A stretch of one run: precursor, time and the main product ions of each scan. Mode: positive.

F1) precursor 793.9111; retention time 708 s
<793.9117, 100>
<790.1329, 11>
<762.0714, 9>
<746.7280, 11>
<746.5460, 13>
<746.2233, 19>
<745.8754, 56>
<745.5459, 70>
<745.2069, 75>
<744.8702, 35>
<744.4536, 11>
<729.0104, 14>
<725.9058, 10>
<725.8522, 9>
<612.9345, 9>
<583.9347, 9>
<525.3671, 12>
<454.3152, 9>
<424.2927, 18>
<409.2894, 9>
<308.6994, 10>
<186.1292, 9>

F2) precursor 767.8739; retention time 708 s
<765.2170, 9>
<764.8774, 11>
<751.2765, 7>
<746.2183, 17>
<746.0002, 10>
<745.8781, 43>
<745.5443, 75>
<745.3186, 7>
<745.2104, 100>
<745.0123, 7>
<744.8769, 62>
<744.1782, 6>
<729.7889, 12>
<726.5252, 11>
<726.4736, 6>
<725.8629, 11>
<689.2460, 7>
<681.7767, 7>
<659.9655, 8>
<366.7384, 6>
<251.1220, 7>
<193.0157, 6>

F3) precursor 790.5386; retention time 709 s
<747.5612, 12>
<746.2083, 23>
<745.8765, 59>
<745.7034, 7>
<745.6458, 11>
<745.5455, 58>
<745.2131, 100>
<744.8768, 69>
<744.7753, 9>
<744.2112, 8>
<685.0005, 9>
<656.4987, 7>
<562.8222, 8>
<519.5111, 7>
<511.3561, 7>
<507.3891, 8>
<505.3553, 7>
<450.2912, 9>
<395.2779, 9>
<380.2628, 11>
<360.2278, 9>
<157.1316, 7>

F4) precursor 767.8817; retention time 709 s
<765.7601, 9>
<765.0506, 8>
<764.8497, 8>
<748.9152, 8>
<746.8928, 10>
<746.2176, 20>
<746.1993, 14>
<746.0346, 8>
<745.8792, 35>
<745.7059, 8>
<745.6533, 8>
<745.5462, 65>
<745.2126, 84>
<744.8812, 100>
<725.0507, 8>
<663.4803, 8>
<505.3581, 9>
<496.3442, 9>
<438.8022, 8>
<358.2684, 10>
<192.0314, 8>
<186.1297, 8>

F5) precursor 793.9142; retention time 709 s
<793.9132, 100>
<779.2643, 7>
<777.5948, 8>
<751.7874, 8>
<745.8813, 20>
<745.5500, 43>
<745.2141, 54>
<745.0702, 10>
<744.8734, 22>
<702.1678, 7>
<694.5343, 7>
<685.0369, 7>
<584.4236, 7>
<540.8813, 7>
<517.1666, 7>
<512.3764, 8>
<450.3249, 7>
<402.9324, 7>
<387.2690, 9>
<331.2243, 9>
<221.0145, 7>
<166.1310, 7>

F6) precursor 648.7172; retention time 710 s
<648.7102, 100>
<645.4767, 17>
<611.9471, 16>
<598.4243, 14>
<547.3956, 15>
<532.0422, 15>
<525.3820, 15>
<504.3575, 16>
<493.3723, 16>
<489.3402, 19>
<469.9873, 15>
<467.8352, 15>
<461.3135, 15>
<460.3191, 18>
<443.1272, 15>
<438.3013, 25>
<409.2863, 20>
<402.2663, 16>
<396.9371, 17>
<373.2414, 17>
<234.9316, 14>
<90.9849, 14>

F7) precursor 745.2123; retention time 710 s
<745.2145, 100>
<737.5352, 3>
<679.4942, 1>
<621.4470, 2>
<583.4246, 1>
<554.3969, 2>
<525.8784, 2>
<525.3755, 3>
<496.8539, 1>
<496.3539, 3>
<467.8271, 2>
<467.3272, 3>
<447.3125, 2>
<438.8079, 2>
<438.3086, 4>
<409.2878, 3>
<389.2644, 2>
<380.7677, 2>
<380.2653, 2>
<371.2587, 1>
<186.1297, 2>
<117.0956, 2>

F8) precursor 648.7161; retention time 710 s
<648.7106, 100>
<645.9657, 26>
<645.6929, 11>
<629.1301, 11>
<609.6860, 11>
<603.7902, 11>
<589.3689, 10>
<577.8906, 11>
<533.3536, 11>
<518.3555, 10>
<511.3681, 11>
<496.3503, 12>
<467.8129, 11>
<446.2965, 11>
<432.1472, 11>
<420.8325, 12>
<402.2577, 11>
<391.2023, 10>
<373.2560, 26>
<328.7248, 10>
<249.2198, 10>
<181.0198, 10>

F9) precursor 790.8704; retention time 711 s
<788.0649, 6>
<746.8753, 9>
<746.5367, 13>
<746.2104, 30>
<745.8765, 35>
<745.5436, 62>
<745.2126, 70>
<744.8774, 100>
<744.1938, 6>
<737.5237, 6>
<719.0026, 6>
<709.5053, 7>
<598.4189, 7>
<596.9268, 6>
<518.3744, 6>
<511.8532, 8>
<496.3459, 6>
<481.3291, 8>
<453.3160, 10>
<395.2945, 7>
<202.1277, 6>
<101.1045, 6>

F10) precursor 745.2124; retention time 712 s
<745.2126, 100>
<737.5432, 3>
<679.4949, 2>
<621.4495, 1>
<612.4353, 1>
<554.8997, 1>
<554.3973, 2>
<525.3746, 1>
<505.3586, 2>
<497.3589, 1>
<496.8547, 3>
<496.3519, 2>
<467.8333, 1>
<467.3300, 3>
<447.3123, 2>
<438.8110, 1>
<438.3048, 3>
<409.2859, 3>
<380.2630, 1>
<351.2359, 2>
<342.2321, 2>
<215.1511, 1>

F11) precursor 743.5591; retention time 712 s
<737.5329, 39>
<679.4907, 47>
<621.4480, 52>
<583.4251, 37>
<525.8822, 49>
<525.3685, 41>
<506.3583, 47>
<505.3552, 42>
<496.3495, 100>
<467.8320, 39>
<467.3309, 35>
<447.3129, 70>
<438.8055, 41>
<438.3056, 93>
<429.3025, 45>
<409.7849, 55>
<409.2867, 58>
<389.2680, 38>
<380.2640, 43>
<371.2595, 36>
<351.2359, 65>
<157.1126, 37>

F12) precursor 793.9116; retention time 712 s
<793.9130, 100>
<746.5637, 5>
<746.2113, 12>
<745.8768, 20>
<745.5400, 38>
<745.4741, 8>
<745.2126, 34>
<744.9749, 4>
<744.8783, 24>
<718.2478, 5>
<666.5141, 5>
<619.3351, 5>
<540.3920, 5>
<525.3602, 6>
<503.5578, 4>
<496.8429, 7>
<489.8482, 5>
<467.3314, 4>
<424.2973, 6>
<409.2849, 7>
<380.7627, 5>
<361.2345, 6>

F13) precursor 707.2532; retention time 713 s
<707.2537, 100>
<694.2502, 19>
<692.4952, 29>
<676.9996, 20>
<670.9868, 22>
<670.7191, 19>
<573.8830, 19>
<511.8312, 23>
<491.3335, 23>
<489.8232, 20>
<483.8314, 20>
<479.3292, 21>
<451.2485, 21>
<445.2885, 21>
<424.2923, 22>
<418.2671, 20>
<410.2877, 21>
<408.2567, 20>
<387.9102, 21>
<375.2353, 21>
<366.2401, 19>
<267.1893, 19>

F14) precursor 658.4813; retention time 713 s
<651.6066, 50>
<609.7939, 58>
<554.3992, 73>
<546.3886, 58>
<541.8737, 53>
<525.3745, 58>
<512.3417, 73>
<504.3387, 58>
<496.3459, 93>
<483.3243, 54>
<455.1855, 50>
<452.8166, 50>
<438.3061, 56>
<436.6555, 58>
<431.4821, 50>
<425.2847, 50>
<367.2337, 100>
<351.2433, 55>
<342.7482, 61>
<244.1708, 57>
<229.1111, 52>
<215.1689, 52>

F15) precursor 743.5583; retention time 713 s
<737.5345, 80>
<621.4476, 42>
<583.4168, 64>
<563.4056, 44>
<554.4010, 72>
<525.3730, 61>
<505.3579, 59>
<496.8559, 67>
<496.3537, 65>
<467.8347, 51>
<467.3285, 94>
<447.3137, 60>
<438.8108, 78>
<438.3049, 84>
<409.7873, 55>
<409.2887, 100>
<389.2686, 41>
<380.2637, 82>
<351.2388, 40>
<313.2150, 46>
<186.1327, 38>
<175.1416, 58>

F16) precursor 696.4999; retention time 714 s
<693.0063, 98>
<680.7295, 58>
<659.7231, 98>
<626.4307, 58>
<612.9993, 54>
<610.4130, 55>
<606.4019, 54>
<578.4119, 58>
<569.9201, 65>
<555.3804, 70>
<526.3434, 58>
<519.3566, 57>
<475.3204, 58>
<468.3158, 70>
<381.2592, 65>
<327.2452, 58>
<255.0853, 56>
<232.1364, 54>
<189.0250, 58>
<186.1376, 64>
<158.9751, 100>
<90.9853, 62>

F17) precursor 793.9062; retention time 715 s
<793.9101, 100>
<791.9107, 4>
<785.2673, 4>
<775.7145, 5>
<746.2043, 6>
<745.8840, 12>
<745.5500, 23>
<745.2117, 26>
<744.8764, 14>
<744.1929, 4>
<730.7234, 4>
<681.0033, 4>
<598.9241, 4>
<583.4229, 6>
<569.4036, 7>
<540.3801, 5>
<511.3540, 8>
<488.3427, 4>
<482.3369, 4>
<447.3143, 4>
<409.2912, 5>
<247.8406, 4>

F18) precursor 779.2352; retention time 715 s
<779.2354, 100>
<760.4146, 7>
<760.2228, 14>
<759.8611, 6>
<740.0337, 7>
<737.5435, 7>
<707.4966, 7>
<684.7437, 6>
<679.4840, 9>
<576.9344, 7>
<525.3741, 7>
<489.3389, 6>
<471.3406, 6>
<458.3494, 7>
<438.3022, 10>
<431.2945, 11>
<410.9319, 6>
<408.2683, 7>
<380.2618, 11>
<371.7617, 6>
<247.8343, 7>
<175.1409, 6>

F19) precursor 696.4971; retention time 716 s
<696.4933, 100>
<659.9766, 27>
<641.4626, 27>
<618.6470, 26>
<599.4273, 25>
<584.3920, 24>
<562.8820, 28>
<541.3763, 27>
<535.3368, 28>
<519.3420, 36>
<504.8295, 24>
<465.3304, 26>
<426.2736, 32>
<401.9423, 26>
<395.7645, 24>
<393.1231, 24>
<387.9333, 28>
<381.2588, 26>
<378.8984, 25>
<315.2056, 24>
<194.1275, 35>
<151.0777, 26>

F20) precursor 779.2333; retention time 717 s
<779.2335, 100>
<777.2917, 4>
<776.0396, 5>
<772.1899, 4>
<766.2791, 4>
<759.5354, 5>
<754.5039, 4>
<743.7684, 4>
<739.8267, 4>
<679.5011, 5>
<547.3868, 4>
<518.3682, 6>
<496.3402, 6>
<489.8467, 7>
<489.3458, 4>
<467.3257, 4>
<460.8203, 8>
<431.7930, 4>
<297.0877, 4>
<117.0947, 7>
<99.0993, 4>
<87.0478, 4>

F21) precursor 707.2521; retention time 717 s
<707.2472, 100>
<705.5135, 17>
<691.7488, 20>
<674.7441, 22>
<663.4822, 18>
<615.7565, 16>
<612.4438, 18>
<555.9219, 18>
<546.8843, 20>
<525.4432, 19>
<499.0206, 19>
<496.3640, 16>
<490.3322, 26>
<471.3267, 16>
<436.8367, 20>
<375.7259, 17>
<342.7325, 16>
<338.2132, 18>
<321.8860, 20>
<307.0487, 17>
<194.1355, 19>
<117.0990, 19>

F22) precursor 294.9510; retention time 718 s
<249.9691, 11>
<247.9880, 11>
<231.9660, 11>
<229.9651, 20>
<222.1463, 10>
<213.9883, 11>
<211.9520, 14>
<191.0890, 10>
<181.0723, 10>
<159.0903, 10>
<158.9706, 31>
<133.9795, 15>
<130.0829, 11>
<129.9696, 11>
<119.9636, 25>
<118.1379, 10>
<117.9655, 63>
<116.9718, 13>
<115.9685, 100>
<107.0662, 10>
<90.9824, 15>
<86.1042, 14>

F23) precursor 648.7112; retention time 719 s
<648.7115, 100>
<644.1214, 8>
<624.1003, 8>
<606.9025, 11>
<606.4128, 11>
<599.4275, 7>
<584.3954, 10>
<577.4047, 11>
<554.3889, 9>
<487.6758, 8>
<487.3422, 11>
<473.8148, 7>
<469.9886, 7>
<438.3073, 8>
<415.2696, 7>
<411.8252, 9>
<385.9333, 8>
<383.2588, 8>
<373.2503, 7>
<342.7316, 7>
<150.1012, 7>
<135.1051, 7>

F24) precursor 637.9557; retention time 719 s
<637.9490, 100>
<634.1929, 11>
<554.3936, 12>
<526.8876, 12>
<518.3571, 12>
<498.6730, 13>
<496.3537, 12>
<487.8382, 12>
<459.3183, 12>
<438.2995, 11>
<435.9719, 11>
<410.2653, 14>
<401.7731, 11>
<381.2532, 11>
<379.2528, 13>
<333.2003, 14>
<301.1821, 11>
<175.1743, 12>
<174.0002, 13>
<159.1103, 11>
<158.9678, 11>
<117.0944, 15>

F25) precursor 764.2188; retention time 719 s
<764.2238, 100>
<760.5778, 7>
<745.8757, 6>
<745.5405, 11>
<745.1996, 15>
<744.8619, 15>
<700.4833, 6>
<695.9813, 5>
<669.1666, 7>
<583.9153, 8>
<582.4075, 5>
<564.4039, 5>
<563.3843, 5>
<554.3887, 6>
<525.8901, 6>
<493.2187, 6>
<467.3236, 11>
<438.8037, 6>
<409.2734, 9>
<389.2660, 8>
<371.2554, 5>
<323.0526, 6>

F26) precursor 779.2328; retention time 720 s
<779.2298, 100>
<776.5269, 3>
<744.0380, 3>
<665.4707, 4>
<621.4523, 3>
<605.9186, 3>
<583.4196, 3>
<577.4049, 4>
<576.9057, 4>
<518.8714, 4>
<514.6705, 3>
<505.3501, 3>
<489.3469, 3>
<438.3496, 3>
<438.3025, 5>
<409.2777, 4>
<402.2757, 6>
<351.2540, 3>
<351.0441, 4>
<135.1028, 3>
<117.0960, 4>
<103.0787, 5>

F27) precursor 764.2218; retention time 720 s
<764.2206, 100>
<759.8591, 4>
<745.8657, 5>
<745.5329, 9>
<745.2014, 10>
<744.8704, 9>
<728.5276, 5>
<700.0100, 4>
<641.4549, 4>
<621.4512, 4>
<525.8633, 6>
<525.3708, 6>
<496.8509, 5>
<496.3545, 5>
<467.8298, 5>
<467.3290, 8>
<438.8023, 6>
<409.2863, 5>
<389.2695, 4>
<244.1882, 5>
<221.0082, 4>
<186.1301, 9>

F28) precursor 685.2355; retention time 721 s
<685.2342, 100>
<682.2260, 9>
<681.7269, 13>
<648.4611, 9>
<626.7405, 10>
<525.4285, 11>
<519.8293, 10>
<519.3399, 10>
<504.3451, 14>
<496.8547, 14>
<468.3266, 9>
<441.2847, 10>
<410.2695, 16>
<407.2871, 10>
<395.4465, 11>
<395.2489, 9>
<373.2606, 10>
<372.2357, 9>
<372.1819, 11>
<324.2079, 10>
<309.1837, 12>
<151.0893, 10>

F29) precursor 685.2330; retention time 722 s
<685.2352, 100>
<682.2343, 23>
<681.2272, 23>
<669.8598, 21>
<662.9726, 21>
<658.3380, 23>
<628.4366, 24>
<617.3631, 21>
<583.4144, 27>
<512.3673, 37>
<505.3625, 24>
<482.3278, 31>
<475.2994, 24>
<468.3170, 26>
<455.9917, 21>
<453.8038, 22>
<447.2997, 24>
<446.7967, 30>
<423.2921, 26>
<417.2744, 21>
<316.2157, 23>
<204.9254, 21>

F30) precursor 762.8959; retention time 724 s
<760.5302, 51>
<759.8871, 44>
<743.5182, 45>
<737.5233, 47>
<554.8954, 44>
<554.4138, 49>
<554.3821, 56>
<525.8722, 49>
<525.3648, 72>
<505.3497, 58>
<496.8494, 56>
<496.3408, 83>
<467.8269, 100>
<467.3234, 71>
<447.3569, 47>
<438.8070, 47>
<438.2960, 49>
<409.2738, 89>
<400.2728, 56>
<389.2672, 46>
<380.2594, 73>
<351.7367, 56>

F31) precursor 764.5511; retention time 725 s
<764.5508, 100>
<760.3448, 2>
<745.5367, 2>
<737.5233, 5>
<696.2340, 2>
<679.4824, 2>
<563.3994, 3>
<525.8695, 2>
<525.3713, 2>
<496.8522, 2>
<496.3540, 3>
<467.8320, 2>
<467.3268, 4>
<447.3036, 2>
<438.8075, 2>
<438.3040, 3>
<409.2832, 2>
<389.2636, 2>
<380.2596, 2>
<351.2408, 2>
<322.2080, 2>
<215.1518, 2>

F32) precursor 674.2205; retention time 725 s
<674.2263, 100>
<671.4734, 15>
<670.7084, 16>
<659.9706, 16>
<659.7233, 14>
<638.6122, 14>
<637.7009, 16>
<619.4120, 18>
<555.3829, 14>
<551.3844, 19>
<540.3903, 13>
<532.0304, 13>
<526.3547, 14>
<511.3440, 22>
<474.0066, 14>
<466.8404, 14>
<410.7703, 13>
<410.2668, 16>
<396.9318, 18>
<395.7682, 20>
<395.2779, 16>
<381.7439, 13>

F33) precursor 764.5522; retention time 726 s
<764.5516, 100>
<744.8675, 2>
<729.5195, 2>
<679.4833, 2>
<670.4953, 2>
<554.8925, 2>
<525.8813, 2>
<525.3660, 2>
<505.3530, 2>
<496.3450, 4>
<467.8298, 4>
<467.3243, 3>
<466.3231, 2>
<447.3078, 2>
<438.8030, 3>
<438.3037, 3>
<409.7812, 2>
<409.2812, 3>
<389.2637, 3>
<380.2626, 2>
<351.2320, 2>
<186.1290, 2>

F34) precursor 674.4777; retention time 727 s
<674.4717, 100>
<663.2990, 15>
<659.4696, 13>
<657.9746, 15>
<641.4656, 13>
<628.4213, 12>
<626.9520, 14>
<620.4368, 19>
<527.3583, 13>
<465.6628, 12>
<446.3043, 23>
<417.2799, 14>
<401.9350, 13>
<392.2478, 13>
<380.2556, 13>
<352.2356, 13>
<338.9061, 13>
<301.2258, 12>
<283.1428, 16>
<259.1310, 13>
<243.1569, 13>
<197.1792, 16>

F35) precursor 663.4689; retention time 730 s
<663.4663, 100>
<659.9894, 11>
<591.3961, 11>
<540.3745, 13>
<533.3294, 12>
<496.1874, 11>
<475.8180, 20>
<467.3177, 12>
<460.3134, 15>
<454.9888, 14>
<453.3037, 12>
<451.2986, 12>
<446.3053, 17>
<439.2809, 15>
<313.7148, 11>
<271.1558, 12>
<255.0644, 11>
<238.1482, 12>
<187.8917, 12>
<158.9677, 18>
<157.0723, 11>
<90.9811, 22>

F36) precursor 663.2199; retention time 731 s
<663.2170, 100>
<661.2399, 10>
<659.9855, 14>
<656.8534, 12>
<593.3907, 10>
<578.9132, 11>
<477.3344, 10>
<475.3160, 10>
<467.3354, 10>
<438.7975, 10>
<429.1853, 10>
<417.2725, 10>
<403.7826, 10>
<403.2490, 10>
<397.2498, 11>
<396.2598, 10>
<386.7643, 11>
<323.0515, 11>
<179.1294, 10>
<158.9672, 12>
<117.0983, 11>
<90.9783, 10>

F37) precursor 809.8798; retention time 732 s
<808.2451, 14>
<766.4617, 13>
<765.9170, 14>
<765.5667, 15>
<765.2197, 44>
<764.8898, 61>
<764.6676, 13>
<764.5546, 100>
<764.2170, 88>
<714.4827, 14>
<598.4250, 13>
<584.4270, 12>
<554.4197, 13>
<482.3359, 18>
<460.3142, 14>
<438.8101, 14>
<424.2818, 13>
<267.1804, 14>
<185.0714, 15>
<163.0059, 13>
<158.9794, 14>
<117.0952, 13>

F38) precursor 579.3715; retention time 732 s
<579.3721, 100>
<576.4525, 11>
<515.0857, 14>
<445.2635, 11>
<373.2555, 12>
<333.0141, 13>
<327.2780, 12>
<327.2399, 19>
<327.2303, 13>
<323.1980, 11>
<315.1536, 11>
<302.1962, 11>
<299.3174, 12>
<289.1354, 16>
<255.0682, 13>
<243.0392, 18>
<231.0703, 12>
<201.0222, 13>
<177.0759, 13>
<175.0054, 14>
<146.9174, 11>
<91.0579, 15>

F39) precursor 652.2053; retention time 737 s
<652.2082, 100>
<650.4127, 12>
<648.7846, 11>
<648.7188, 11>
<648.1113, 13>
<634.1830, 10>
<630.8232, 11>
<612.4348, 13>
<585.9539, 16>
<526.8424, 11>
<519.3629, 11>
<475.3356, 11>
<468.3400, 11>
<431.2865, 16>
<426.2889, 10>
<387.2437, 11>
<332.2296, 10>
<329.1891, 10>
<327.0213, 10>
<313.2015, 13>
<308.2067, 11>
<235.1689, 11>

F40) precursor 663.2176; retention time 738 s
<663.2183, 100>
<612.4306, 11>
<606.4406, 10>
<563.3933, 10>
<541.3465, 10>
<526.3588, 13>
<525.3634, 11>
<504.8590, 10>
<496.3501, 17>
<467.8110, 15>
<439.7915, 11>
<439.2789, 11>
<437.2853, 11>
<435.2900, 10>
<409.2697, 10>
<394.2424, 10>
<393.7689, 10>
<389.2583, 12>
<378.2478, 12>
<352.2267, 10>
<344.2175, 11>
<221.0074, 17>

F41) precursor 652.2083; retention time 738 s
<652.2083, 100>
<649.4903, 13>
<648.9466, 17>
<622.1353, 13>
<617.8634, 11>
<584.2323, 12>
<569.9105, 12>
<562.3847, 12>
<552.3970, 11>
<517.3668, 11>
<466.3115, 11>
<438.7998, 11>
<380.2484, 12>
<373.2421, 13>
<352.2192, 12>
<351.2349, 12>
<343.0861, 13>
<322.7072, 12>
<313.2107, 14>
<219.1414, 11>
<211.1953, 12>
<191.1260, 13>

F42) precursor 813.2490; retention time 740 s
<813.2468, 100>
<790.6257, 11>
<769.5333, 12>
<765.2091, 26>
<764.8836, 24>
<764.5500, 29>
<764.3456, 13>
<764.2151, 22>
<728.4535, 11>
<692.6179, 13>
<661.4681, 11>
<641.4627, 15>
<577.4095, 12>
<482.3349, 11>
<468.8304, 12>
<467.3322, 13>
<431.3069, 11>
<409.7910, 11>
<373.2573, 11>
<371.7417, 12>
<344.2284, 12>
<186.1268, 11>

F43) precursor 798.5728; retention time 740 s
<798.5667, 100>
<772.7950, 9>
<764.7805, 10>
<757.5374, 12>
<755.0312, 9>
<711.0031, 9>
<710.4731, 10>
<525.3691, 8>
<496.8441, 15>
<496.3455, 9>
<489.3503, 10>
<460.3147, 14>
<438.2978, 9>
<431.7983, 10>
<380.7534, 9>
<306.1960, 10>
<294.9430, 8>
<273.2016, 10>
<244.1644, 9>
<215.1572, 9>
<179.1206, 9>
<90.9779, 12>

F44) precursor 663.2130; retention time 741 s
<663.2150, 100>
<661.4871, 5>
<642.4551, 6>
<552.3856, 6>
<551.3694, 7>
<548.3640, 6>
<545.3640, 6>
<518.3428, 5>
<498.6868, 5>
<482.3349, 5>
<424.7878, 5>
<423.2807, 5>
<410.2646, 5>
<409.2733, 5>
<381.2448, 7>
<380.2591, 7>
<373.2458, 7>
<313.2106, 5>
<255.0599, 5>
<232.0664, 5>
<189.0839, 5>
<158.9682, 11>

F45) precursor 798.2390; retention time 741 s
<798.2375, 100>
<795.9282, 17>
<795.0927, 14>
<778.8751, 16>
<765.2698, 18>
<710.7540, 16>
<706.2350, 21>
<683.3156, 15>
<634.9440, 15>
<576.4164, 20>
<575.8915, 16>
<550.3802, 15>
<525.3557, 16>
<496.3550, 15>
<489.8386, 25>
<482.3174, 15>
<460.3078, 16>
<306.1961, 17>
<295.7155, 16>
<292.2252, 16>
<179.1209, 15>
<157.1068, 17>

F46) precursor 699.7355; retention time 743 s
<699.7429, 100>
<685.8547, 17>
<685.2117, 17>
<680.7413, 16>
<663.4685, 16>
<662.4881, 15>
<650.4420, 17>
<620.0895, 20>
<589.7573, 16>
<534.3436, 17>
<519.0145, 15>
<493.3477, 14>
<483.3008, 14>
<436.2844, 15>
<431.2868, 15>
<426.2892, 15>
<409.7673, 17>
<381.7553, 14>
<381.2505, 15>
<363.2250, 14>
<244.9699, 14>
<226.9498, 15>

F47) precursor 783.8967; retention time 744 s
<783.8973, 100>
<780.5460, 7>
<765.8145, 6>
<764.8779, 9>
<764.5430, 10>
<764.2048, 8>
<763.5276, 6>
<743.7715, 7>
<743.5113, 7>
<739.5215, 7>
<679.4912, 7>
<622.4376, 9>
<583.4213, 9>
<582.8977, 6>
<574.3945, 6>
<505.3492, 9>
<496.3363, 7>
<429.2945, 7>
<390.2696, 7>
<351.2386, 11>
<215.1456, 7>
<117.0949, 9>

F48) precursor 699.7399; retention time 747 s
<699.7385, 100>
<695.6979, 19>
<680.9792, 18>
<674.1744, 17>
<620.4449, 15>
<576.9098, 17>
<561.3809, 16>
<548.4000, 17>
<513.3411, 19>
<484.6649, 17>
<469.6703, 19>
<460.8156, 18>
<446.2999, 18>
<430.9673, 17>
<421.2823, 16>
<418.7495, 16>
<395.1943, 17>
<388.2575, 24>
<338.8828, 17>
<255.1706, 18>
<158.9683, 30>
<97.0685, 18>

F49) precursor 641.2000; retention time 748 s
<641.2037, 100>
<639.3676, 20>
<590.8000, 17>
<554.3986, 17>
<532.3323, 16>
<476.2939, 15>
<446.8066, 15>
<437.2022, 32>
<416.2879, 16>
<405.0561, 15>
<402.2642, 16>
<389.2744, 16>
<380.2649, 19>
<364.2481, 15>
<348.2420, 17>
<325.2191, 16>
<299.2077, 15>
<292.6978, 18>
<288.1378, 19>
<199.1092, 17>
<163.0049, 18>
<108.0881, 16>

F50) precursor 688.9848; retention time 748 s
<688.9814, 100>
<686.7447, 20>
<685.6875, 17>
<685.4908, 28>
<674.7113, 17>
<657.6915, 23>
<652.4659, 20>
<628.9321, 18>
<569.3837, 18>
<554.8981, 17>
<541.3649, 17>
<489.3328, 20>
<477.3227, 21>
<453.8010, 19>
<453.2971, 18>
<447.3320, 21>
<446.6848, 18>
<440.2961, 17>
<436.2424, 18>
<388.8218, 18>
<221.0053, 18>
<196.0383, 18>

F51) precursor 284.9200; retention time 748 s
<256.9047, 22>
<251.9230, 35>
<244.8981, 19>
<238.8868, 22>
<235.9036, 50>
<233.9035, 51>
<230.8857, 35>
<228.9005, 80>
<222.8680, 27>
<220.8763, 29>
<218.8756, 20>
<215.8948, 38>
<212.8910, 30>
<210.8899, 81>
<208.8961, 26>
<202.8762, 54>
<192.8791, 100>
<171.9724, 19>
<126.9734, 30>
<117.9638, 28>
<116.9753, 28>
<115.9663, 79>

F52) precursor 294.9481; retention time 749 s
<277.2117, 10>
<254.9735, 10>
<247.9792, 16>
<229.9657, 17>
<214.9577, 10>
<213.9516, 10>
<211.9490, 15>
<209.2322, 9>
<194.1111, 9>
<187.9673, 9>
<163.0017, 10>
<158.9690, 27>
<148.0948, 11>
<137.0472, 10>
<135.9757, 18>
<133.9822, 13>
<119.9595, 12>
<117.9631, 100>
<116.9724, 12>
<115.9674, 59>
<98.9657, 9>
<97.1173, 12>

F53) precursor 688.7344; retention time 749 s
<688.7327, 100>
<686.8256, 20>
<685.2444, 11>
<682.9150, 9>
<595.7531, 13>
<525.3627, 12>
<496.3519, 14>
<493.0113, 12>
<489.6666, 10>
<484.9884, 10>
<416.2753, 10>
<415.9468, 11>
<409.2798, 11>
<403.7604, 11>
<395.2571, 11>
<387.2550, 10>
<373.2494, 11>
<363.2393, 13>
<257.8385, 14>
<244.1735, 12>
<147.1118, 10>
<99.0844, 17>

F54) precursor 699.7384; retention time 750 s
<699.7447, 100>
<686.5096, 11>
<641.6939, 10>
<635.4473, 11>
<591.9092, 11>
<591.4182, 10>
<555.4142, 10>
<553.3968, 11>
<468.3524, 10>
<466.8134, 11>
<438.3040, 11>
<431.2739, 11>
<407.2754, 11>
<393.2282, 10>
<380.2606, 12>
<373.7554, 10>
<364.7526, 10>
<349.1906, 15>
<239.1516, 11>
<190.9088, 15>
<158.9645, 16>
<115.0779, 20>

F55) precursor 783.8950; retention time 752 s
<783.8963, 100>
<780.2966, 4>
<757.5331, 4>
<624.4825, 3>
<622.4485, 3>
<612.4245, 3>
<583.4071, 9>
<554.3954, 6>
<526.3672, 4>
<525.3602, 4>
<505.3512, 3>
<467.8303, 4>
<467.3266, 6>
<447.3080, 3>
<438.8081, 6>
<438.3054, 5>
<409.7720, 4>
<409.2859, 4>
<371.9026, 3>
<343.2405, 3>
<233.1831, 3>
<175.1360, 4>

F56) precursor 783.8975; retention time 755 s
<783.8964, 100>
<782.0635, 2>
<778.2151, 2>
<740.8525, 2>
<679.4802, 3>
<670.9802, 2>
<583.8962, 3>
<554.8904, 3>
<554.3753, 4>
<525.8638, 3>
<467.3347, 2>
<447.3089, 3>
<438.8022, 2>
<438.3118, 2>
<409.7881, 2>
<409.2827, 2>
<390.2802, 2>
<342.7254, 3>
<248.1768, 2>
<186.1295, 3>
<175.1380, 2>
<117.0957, 2>

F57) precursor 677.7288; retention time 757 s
<677.7263, 100>
<670.2215, 16>
<664.4645, 16>
<554.3848, 16>
<536.7081, 16>
<527.4132, 17>
<504.3394, 16>
<491.3289, 24>
<475.0021, 17>
<447.0212, 17>
<432.7866, 17>
<409.2866, 18>
<373.2441, 16>
<351.2314, 20>
<335.9251, 17>
<291.2238, 17>
<275.0978, 16>
<241.0557, 19>
<187.1073, 17>
<165.1026, 15>
<158.9663, 24>
<89.0635, 17>

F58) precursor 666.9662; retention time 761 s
<666.9656, 100>
<623.4299, 23>
<556.4412, 18>
<547.8832, 18>
<540.3661, 19>
<517.8416, 19>
<517.3757, 18>
<505.3414, 21>
<497.3174, 31>
<482.3218, 18>
<467.3205, 17>
<460.3078, 18>
<391.9129, 21>
<380.2531, 19>
<373.2534, 18>
<329.2452, 19>
<293.2320, 18>
<245.1626, 21>
<240.9197, 23>
<226.9615, 28>
<175.0055, 18>
<158.9678, 59>

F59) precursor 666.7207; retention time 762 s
<666.7208, 100>
<656.9778, 28>
<649.4529, 23>
<634.9740, 23>
<627.4406, 24>
<617.3889, 23>
<609.5402, 22>
<584.4052, 25>
<554.3844, 38>
<525.3694, 38>
<511.8467, 23>
<482.8323, 25>
<417.2862, 30>
<405.9528, 29>
<381.2423, 25>
<329.2539, 43>
<323.2251, 23>
<263.8717, 24>
<223.1472, 28>
<184.9002, 25>
<158.9691, 33>
<139.0608, 26>

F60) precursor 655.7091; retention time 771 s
<655.7059, 100>
<654.0483, 12>
<607.4387, 13>
<604.9131, 11>
<599.7751, 13>
<591.4016, 25>
<590.0728, 13>
<549.3802, 11>
<532.3574, 11>
<487.3214, 12>
<463.2856, 14>
<460.3144, 14>
<458.1587, 11>
<450.3119, 13>
<415.1389, 11>
<409.9342, 14>
<405.2723, 13>
<380.2582, 19>
<357.2086, 12>
<330.7151, 12>
<223.1314, 14>
<118.9763, 13>

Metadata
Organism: Mus musculus
Mass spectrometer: maXis
Treatment: drinking water only (control)
Method: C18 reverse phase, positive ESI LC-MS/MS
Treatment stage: Post-treatment
Material: feces
Time: day after treatment: d17
